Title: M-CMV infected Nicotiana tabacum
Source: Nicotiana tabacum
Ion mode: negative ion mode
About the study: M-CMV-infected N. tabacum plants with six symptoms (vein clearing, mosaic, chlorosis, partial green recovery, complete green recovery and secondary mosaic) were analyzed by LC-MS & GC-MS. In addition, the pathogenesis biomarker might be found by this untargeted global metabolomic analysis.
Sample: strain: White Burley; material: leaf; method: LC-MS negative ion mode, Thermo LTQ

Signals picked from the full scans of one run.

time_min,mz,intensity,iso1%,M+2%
5.97,507.7,4.1e3,-,-
5.97,955.8,3.8e3,-,-
5.97,896.3,3.6e3,80,-
5.97,855.6,2.2e3,-,-
5.97,869.5,1.8e3,-,-
5.97,553.5,1.7e3,-,-
5.97,713.2,1.4e3,-,-
5.98,297.4,5.2e3,-,-
5.98,144.3,5.1e3,-,-
5.98,85.0,2.2e3,-,-
5.98,694.9,1.8e3,-,-
5.98,658.8,1.5e3,-,-
5.98,977.8,1.5e3,-,-
5.98,892.1,1.4e3,-,-
5.99,464.4,4.6e3,-,-
5.99,857.7,3.4e3,-,-
5.99,808.4,2.3e3,-,-
5.99,776.8,2.1e3,-,-
5.99,807.4,1.9e3,-,-
5.99,452.5,1.2e3,-,-
5.99,935.6,1.2e3,-,-
5.99,893.4,9.7e2,-,-
5.99,948.4,8.7e2,-,-
5.99,739.4,8.1e2,-,-
5.99,172.5,5.2e3,-,-
5.99,932.1,2.4e3,-,-
5.99,547.5,1.6e3,-,-
5.99,610.9,1.4e3,-,-
5.99,917.9,1.3e3,-,-
5.99,176.2,1.0e3,-,-
5.99,780.8,9.2e2,-,-
6.00,132.2,2.5e3,-,-
6.00,226.3,2.3e3,-,-
6.00,498.6,2.2e3,-,-
6.00,225.2,2.0e3,-,-
6.00,837.2,1.9e3,-,-
6.00,752.6,1.8e3,-,-
6.00,970.8,1.6e3,-,-
6.00,198.2,1.5e3,-,-
6.00,503.4,1.2e3,-,-
6.00,222.3,8.9e2,-,-
6.01,506.3,5.5e3,-,-
6.01,392.4,3.7e3,-,-
6.01,152.1,3.6e3,-,-
6.01,928.5,2.1e3,-,-
6.01,868.4,1.9e3,-,-
6.01,265.2,1.9e3,-,-
6.01,170.2,1.3e3,-,-
6.01,904.8,9.6e2,-,-
6.01,379.3,8.7e2,-,-
6.01,500.7,6.9e2,-,-
6.02,505.8,4.1e3,-,-
6.02,681.9,3.1e3,-,-
6.02,956.8,2.8e3,-,-
6.02,678.8,2.4e3,-,-
6.02,463.9,2.0e3,-,-
6.02,898.6,1.7e3,-,-
6.02,402.2,1.6e3,-,-
6.02,883.5,1.4e3,-,-
6.02,712.7,1.4e3,-,-
6.02,451.4,1.3e3,-,-
6.02,203.2,1.0e3,-,-
6.03,637.6,5.5e3,-,-
6.03,593.8,5.5e3,-,-
6.03,683.0,2.7e3,-,-
6.03,425.5,2.6e3,-,-
6.03,527.6,2.5e3,-,-
6.03,689.8,2.4e3,-,-
6.03,722.6,1.9e3,-,-
6.03,906.7,1.9e3,-,-
6.03,892.6,1.8e3,-,-
6.03,529.6,1.4e3,-,-
6.03,610.7,1.4e3,-,-
6.03,566.8,1.1e3,-,-
6.03,889.3,4.7e3,-,-
6.03,388.8,1.5e3,-,-
6.03,727.7,1.1e3,-,-
6.03,549.6,1.0e3,-,-
6.03,237.1,9.4e2,-,-
6.03,614.6,7.6e2,-,-
6.04,664.9,4.3e3,-,-
6.04,437.6,3.7e3,39,-
6.04,354.4,1.6e3,-,-
6.04,336.5,1.5e3,-,-
6.05,637.9,4.9e3,-,-
6.05,685.6,4.6e3,61,-
6.05,501.5,3.8e3,51,-
6.05,384.6,3.0e3,-,-
6.05,689.4,2.7e3,62,-
6.05,844.7,2.3e3,-,-
6.05,711.7,2.2e3,-,-
6.05,778.3,2.0e3,-,-
6.05,929.3,2.0e3,92,-
6.05,891.8,1.7e3,-,-
6.05,671.7,1.5e3,-,-
6.05,233.2,1.3e3,-,-
6.06,871.4,5.7e3,-,-
6.06,884.7,4.2e3,-,-
6.06,563.7,2.7e3,-,-
6.06,174.0,2.0e3,-,-
